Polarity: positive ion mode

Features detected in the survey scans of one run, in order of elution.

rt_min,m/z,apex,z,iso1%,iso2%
8.56,182.987,2.9e1,-,-,-
8.57,143.965,1.5e1,-,-,-
8.57,142.963,9.7e0,-,-,-
8.58,169.979,1.3e1,-,-,-
8.58,159.967,1.1e1,-,-,-
8.58,114.977,1.1e1,-,-,-
8.59,186.961,4.3e1,-,-,-
8.59,172.003,1.3e1,-,-,-
8.59,199.990,1.0e1,-,-,-
8.60,242.889,5.1e0,-,-,-
8.62,111.981,1.9e1,-,-,-
8.62,114.971,8.1e0,-,-,-
8.62,183.985,5.2e0,-,-,-
8.63,113.067,5.1e0,-,-,-
8.63,100.014,9.0e0,-,-,-
8.64,101.068,6.1e0,-,-,-
8.65,159.978,1.1e1,-,-,-
8.66,139.991,1.7e1,-,-,-
8.66,185.980,1.2e1,-,-,-
8.67,115.961,1.5e1,-,-,-
8.68,258.895,1.6e1,-,-,-
8.68,241.889,2.2e1,-,-,-
8.69,155.005,3.7e1,-,-,-
8.69,111.517,1.7e1,-,-,-
8.69,101.013,5.1e0,-,-,-
8.70,100.509,3.0e1,-,-,-
8.70,111.988,1.9e1,-,-,-
8.70,143.964,1.8e1,-,-,-
8.70,130.019,5.4e0,-,-,-
8.71,131.968,6.1e0,-,-,-
8.71,114.020,5.1e0,-,-,-
8.73,201.012,3.8e1,-,-,-
8.73,100.015,7.1e0,-,-,-
8.73,176.982,7.1e0,-,-,-
8.74,182.983,3.1e1,-,-,-
8.74,165.991,6.1e0,-,-,-
8.74,282.233,5.1e0,-,-,-
8.76,143.962,1.6e1,-,-,-
8.76,113.017,1.2e1,-,-,-
8.77,109.524,5.1e0,-,-,-
8.78,101.012,5.1e0,-,-,-
8.80,184.991,1.6e1,-,-,-
8.80,139.961,7.6e0,-,-,-
8.81,182.988,2.9e1,-,-,-
8.82,186.961,4.4e1,-,-,-
8.83,137.975,9.1e0,-,-,-
8.84,149.949,7.1e0,-,-,-
8.85,117.957,1.0e1,-,-,-
8.85,159.969,1.9e1,-,-,-
8.85,169.984,1.0e1,-,-,-
8.85,102.013,9.4e0,-,-,-
8.86,114.080,6.1e0,-,-,-
8.87,176.979,5.1e0,-,-,-
8.88,115.965,2.1e1,-,-,-
8.88,114.076,8.7e0,-,-,-
8.89,185.991,1.6e1,-,-,-
8.89,171.993,1.2e1,-,-,-
8.89,140.957,9.1e0,-,-,-
8.90,102.034,7.2e0,-,-,-
8.90,187.957,6.1e0,-,-,-
8.90,158.006,1.6e1,-,-,-
8.91,275.209,1.5e1,-,-,-
8.92,142.967,1.1e1,-,-,-
8.94,183.984,6.1e0,-,-,-
8.95,117.961,8.1e0,-,-,-
8.95,147.968,7.1e0,-,-,-
8.96,159.961,1.2e1,-,-,-
8.96,114.970,9.5e0,-,-,-
8.96,101.068,6.1e0,-,-,-
8.97,112.521,1.1e1,-,-,-
8.98,275.885,7.1e0,-,-,-
9.00,115.968,2.1e1,-,-,-
9.01,139.986,2.3e1,-,-,-
9.01,140.994,1.2e1,-,-,-
9.01,186.964,4.4e1,-,-,-
9.01,102.094,1.5e1,-,-,-
9.02,111.983,2.3e1,-,-,-
9.02,172.003,1.2e1,-,-,-
9.03,100.013,1.2e1,-,-,-
9.03,130.013,6.1e0,-,-,-
9.06,419.229,3.6e1,-,-,-
9.06,145.935,1.2e1,-,-,-
9.07,790.373,3.0e1,-,-,-
9.07,112.517,9.5e0,-,-,-
9.07,113.020,9.1e0,-,-,-
9.07,156.001,8.7e0,-,-,-
9.07,100.510,3.0e1,-,-,-
9.07,790.390,2.6e1,-,-,-
9.07,147.070,8.9e0,-,-,-
9.07,110.523,5.1e0,-,-,-
9.08,487.105,2.7e1,-,-,-
9.08,113.014,1.3e1,-,-,-
9.08,101.505,8.1e0,-,-,-
9.08,221.046,7.1e0,-,-,-
9.10,143.961,1.8e1,-,-,-
9.10,388.859,7.1e0,-,-,-
9.12,117.966,9.2e0,-,-,-
9.12,183.998,8.1e0,-,-,-
9.12,146.971,6.9e0,-,-,-
9.12,490.105,6.1e0,-,-,-
